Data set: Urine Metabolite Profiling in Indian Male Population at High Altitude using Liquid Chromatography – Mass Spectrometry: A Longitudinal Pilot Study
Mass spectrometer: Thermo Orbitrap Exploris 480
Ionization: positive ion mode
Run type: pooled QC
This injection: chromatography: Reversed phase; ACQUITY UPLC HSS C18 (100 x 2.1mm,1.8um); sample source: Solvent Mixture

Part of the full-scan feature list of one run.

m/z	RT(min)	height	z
165.139	4.30	3.7e6	-
209.129	4.30	3.3e6	-
220.155	4.30	3.1e6	-
396.187	4.30	2.9e6	-
126.055	4.30	2.7e6	-
233.102	4.30	2.6e6	-
192.102	4.30	2.4e6	-
271.129	4.30	2.4e6	-
288.181	4.30	2.3e6	-
187.060	4.30	2.0e6	-
161.063	4.30	2.0e6	-
334.187	4.32	1.8e7	1
259.202	4.32	1.1e7	1
316.176	4.32	8.3e6	1
219.113	4.32	8.1e6	-
356.135	4.32	6.0e6	-
328.187	4.32	4.7e6	-
176.107	4.32	4.0e6	-
197.081	4.32	3.9e6	-
459.108	4.32	3.8e6	-
275.124	4.32	2.3e6	-
183.113	4.32	2.3e6	-
158.097	4.32	2.3e6	-
162.055	4.32	2.0e6	-
486.257	4.33	9.2e6	1
287.161	4.33	8.2e6	-
312.102	4.33	7.2e6	-
153.055	4.33	2.8e6	-
358.114	4.33	2.4e6	-
311.124	4.33	2.0e6	-
626.284	4.35	1.6e7	2
114.091	4.35	6.5e6	-
633.802	4.35	5.0e6	2
442.208	4.35	3.2e6	1
465.162	4.35	2.7e6	-
348.148	4.35	2.4e6	1
635.290	4.35	2.4e6	2
304.176	4.37	1.7e7	1
100.076	4.37	1.2e7	1
332.171	4.37	1.2e7	-
